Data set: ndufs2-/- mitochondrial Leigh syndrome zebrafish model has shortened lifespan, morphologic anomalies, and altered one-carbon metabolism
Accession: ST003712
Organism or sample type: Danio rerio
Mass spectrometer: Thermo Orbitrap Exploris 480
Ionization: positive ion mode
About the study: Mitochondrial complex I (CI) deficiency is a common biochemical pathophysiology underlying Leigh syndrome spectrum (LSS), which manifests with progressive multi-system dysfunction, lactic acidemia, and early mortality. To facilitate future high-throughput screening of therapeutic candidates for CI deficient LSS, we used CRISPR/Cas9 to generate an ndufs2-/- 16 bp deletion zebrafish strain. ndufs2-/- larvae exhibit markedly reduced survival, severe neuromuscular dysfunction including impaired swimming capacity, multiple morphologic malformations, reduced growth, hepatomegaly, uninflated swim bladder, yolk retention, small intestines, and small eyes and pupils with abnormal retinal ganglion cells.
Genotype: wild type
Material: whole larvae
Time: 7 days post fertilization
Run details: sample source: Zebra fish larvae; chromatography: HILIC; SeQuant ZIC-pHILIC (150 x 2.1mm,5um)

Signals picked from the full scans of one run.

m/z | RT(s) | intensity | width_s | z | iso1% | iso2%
430.267 | 284 | 1.6e5 | 29 | - | - | -
296.091 | 284 | 1.6e5 | 14 | - | - | -
841.035 | 284 | 1.5e5 | 7 | - | - | -
296.110 | 284 | 1.3e5 | 16 | - | - | -
460.277 | 284 | 1.3e5 | 23 | - | - | -
296.088 | 284 | 1.2e5 | 17 | - | - | -
843.032 | 284 | 1.1e5 | 9 | - | - | -
380.257 | 284 | 1.1e5 | 30 | - | - | -
1014.210 | 284 | 1.1e5 | 7 | - | - | -
278.099 | 284 | 1.0e5 | 13 | - | - | -
167.070 | 284 | 9.9e4 | 14 | - | - | -
270.155 | 284 | 9.8e4 | 9 | - | - | -
381.175 | 284 | 9.1e4 | 10 | - | - | -
416.251 | 284 | 8.6e4 | 24 | - | - | -
334.062 | 284 | 8.5e4 | 17 | - | - | -
825.061 | 284 | 8.5e4 | 6 | - | - | -
721.114 | 284 | 7.8e4 | 6 | - | - | -
469.278 | 284 | 7.7e4 | 17 | - | - | -
569.330 | 284 | 7.7e4 | 14 | - | - | -
347.222 | 284 | 7.2e4 | 13 | - | - | -
300.167 | 284 | 7.0e4 | 13 | - | - | -
297.097 | 285 | 1.1e6 | 7 | - | - | -
237.124 | 285 | 3.9e5 | 11 | - | - | -
236.071 | 285 | 2.5e5 | 9 | - | - | -
311.147 | 285 | 1.6e5 | 14 | - | - | -
255.092 | 285 | 1.5e5 | 13 | - | - | -
314.092 | 285 | 1.2e5 | 13 | - | - | -
592.188 | 285 | 1.2e5 | 16 | - | - | -
314.130 | 285 | 1.1e5 | 16 | - | - | -
843.389 | 285 | 1.0e5 | 16 | - | - | -
330.203 | 285 | 8.4e4 | 10 | - | - | -
737.088 | 285 | 7.2e4 | 11 | - | - | -
236.082 | 286 | 7.7e5 | 16 | - | - | -
236.083 | 286 | 5.9e5 | 19 | - | - | -
183.062 | 286 | 5.3e5 | 23 | - | - | -
296.105 | 286 | 4.5e5 | 16 | - | - | -
296.107 | 286 | 3.3e5 | 16 | - | - | -
630.151 | 286 | 1.9e5 | 9 | - | - | -
821.407 | 286 | 1.8e5 | 17 | 1 | 43 | -
195.065 | 286 | 1.6e5 | 16 | - | - | -
